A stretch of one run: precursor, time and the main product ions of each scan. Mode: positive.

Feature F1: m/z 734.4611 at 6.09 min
# INTENSE
437.1942
# MODERATE
411.1031, 438.1985
# FAINT
81.0321, 109.0668, 135.0801, 161.1333, 177.0446, 197.1624, 252.0726, 255.0536, 270.0759, 271.0738, 273.0914, 273.1856, 280.2771, 281.0859, 333.2099, 345.2389, 347.0334, 350.1490, 357.1518, 369.1898, 379.2222, 391.1295, 412.1103, 421.2701, 423.0464, 451.4683, 484.1382, 500.0589, 506.1460, 514.4939, 521.1018, 673.1516, 732.2263

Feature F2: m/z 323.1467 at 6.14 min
# INTENSE
270.0768
# MODERATE
255.0529, 323.1477
# FAINT
199.0630, 227.0574, 239.0729, 242.0795, 256.0538, 271.0913, 281.0755, 285.1142, 297.1118, 299.0941

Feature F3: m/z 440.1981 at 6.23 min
# INTENSE
423.1843, 440.1981
# MODERATE
153.0185, 156.0383, 219.0664, 359.1682, 411.0677, 426.0908, 437.2512, 438.1936, 438.2545
# FAINT
99.0813, 131.0042, 138.0170, 165.0224, 165.1275, 179.0378, 182.0392, 197.0811, 197.9843, 202.1014, 215.1502, 229.0955, 233.0382, 237.0637, 258.0317, 259.0947, 272.0531, 278.1409, 293.0537, 349.0627, 349.0986, 359.6697, 359.6962, 367.1130, 386.1122

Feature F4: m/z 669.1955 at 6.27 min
# INTENSE
441.1173
# MODERATE
345.2405, 349.1429, 411.1036, 442.1168
# FAINT
81.0291, 125.0594, 183.1022, 199.1716, 229.0873, 236.0894, 237.2206, 243.1727, 259.0972, 296.0789, 308.1007, 311.2550, 315.0108, 325.0969, 329.2668, 339.2331, 350.1446, 381.0563, 395.0951, 411.0670, 417.1152, 425.1420, 426.0875, 438.2018, 443.1202, 443.1655, 511.1377, 515.2849, 611.2751, 636.1767, 667.6747

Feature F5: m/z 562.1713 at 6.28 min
# INTENSE
559.2876, 562.1708
# MODERATE
310.0696, 310.1064, 365.2308, 560.2918
# FAINT
177.0571, 195.0783, 254.1459, 259.0931, 268.0635, 269.0732, 281.0684, 282.0463, 282.0724, 294.0740, 296.0809, 306.0654, 307.0838, 308.0926, 323.1173, 325.1001, 335.2361, 337.1010, 338.1024, 339.0970, 340.1208, 345.0602, 353.4390, 383.1697, 514.1145, 518.1774, 532.1289, 544.1579, 545.1702, 559.2090

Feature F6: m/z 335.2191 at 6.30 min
# INTENSE
335.2211
# FAINT
85.1009, 96.0908, 97.0651, 107.0476, 147.1220, 153.1610, 165.0172, 165.0891, 175.0369, 191.1809, 192.0679, 208.0881, 213.0514, 217.0571, 224.1651, 232.0867, 245.0496, 264.0772, 269.1990, 272.0837, 278.0855, 283.0607, 287.0813, 301.1626, 310.1016, 315.0611, 315.1062, 316.0760, 320.2322, 333.1965

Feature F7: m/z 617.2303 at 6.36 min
# INTENSE
617.2296
# MODERATE
162.9376, 264.9736, 282.9789, 317.1814, 335.1901
# FAINT
79.0665, 85.0262, 131.0013, 155.0040, 155.0639, 164.9838, 184.0019, 198.9655, 201.0056, 217.1554, 219.0211, 228.9613, 235.1736, 246.9571, 254.9270, 283.0886, 300.9928, 318.1807, 323.0370, 325.1566, 336.1925, 337.1578, 357.0165, 375.0199, 377.0169, 411.1312, 539.9964, 540.3214, 573.1756, 615.3993

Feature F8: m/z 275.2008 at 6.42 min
# INTENSE
275.1970
# MODERATE
91.0530, 94.0732, 95.0483, 95.0832, 97.1003, 111.0787, 121.0660, 123.0812, 123.1199, 124.9226, 131.0863, 133.0434, 136.1218, 147.0794, 147.1177, 149.1340, 151.1103, 155.0831, 185.0191, 185.0605, 187.1135, 189.0512, 201.0558, 202.0898, 202.1096, 204.0462, 219.0614, 248.2085, 255.0798, 256.0418, 257.1398, 257.1864, 262.1096, 266.0656, 273.0390

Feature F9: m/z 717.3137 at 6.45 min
# INTENSE
717.3130
# MODERATE
483.1620, 485.1759, 497.1842, 498.1836, 671.2657, 672.2757, 673.2829, 700.3053
# FAINT
281.0774, 428.1441, 428.2000, 455.1360, 457.1546, 468.1456, 469.1520, 470.1578, 471.2026, 473.1954, 482.1603, 484.1707, 487.1753, 496.1805, 499.1866, 502.1981, 515.1979, 584.2436, 598.2385, 600.2531, 601.2397, 645.2535, 647.2631, 674.2832, 675.2826, 699.2973, 701.3058

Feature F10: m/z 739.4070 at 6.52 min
# INTENSE
251.0664, 281.0769, 739.4049
# MODERATE
120.0796, 238.2178, 266.2122, 299.0822, 324.1225, 411.1041, 474.2036
# FAINT
81.0686, 83.0821, 128.0684, 130.0874, 138.1345, 149.1200, 163.1451, 182.0835, 194.1936, 220.2058, 270.1093, 287.0380, 300.0579, 303.0084, 309.1234, 311.2179, 325.1176, 364.1882, 417.1858, 437.1975, 475.2003, 509.1683, 510.1572, 512.1677, 585.2672, 664.9038

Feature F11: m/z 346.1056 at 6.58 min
# INTENSE
81.0321, 123.0417, 125.0361, 125.0587, 203.1805, 243.1431, 243.1716, 346.1067
# MODERATE
77.0060, 123.0979, 133.0848, 140.1416, 157.0630, 176.9514, 177.0612, 183.1048, 189.0572, 204.1024, 211.0575, 212.1047, 215.0000, 226.9415, 227.1169, 228.0819, 229.0909, 244.1723, 255.2317, 270.0644, 288.0596, 290.2050, 314.0385, 320.2553, 324.1224, 330.0710, 339.0252, 344.0936

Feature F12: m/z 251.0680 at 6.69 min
# INTENSE
251.0671
# MODERATE
212.0689
# FAINT
111.1143, 159.0287, 177.0602, 195.0634, 197.1172, 209.0848, 215.9035, 227.0633, 249.1444

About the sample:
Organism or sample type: Citrus sinensis
Instrument: maXis 4G
Preparation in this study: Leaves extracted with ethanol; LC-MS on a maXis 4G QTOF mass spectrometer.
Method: maXis 4G LC-MS
Extract: ethanol
Material: leaf
Study: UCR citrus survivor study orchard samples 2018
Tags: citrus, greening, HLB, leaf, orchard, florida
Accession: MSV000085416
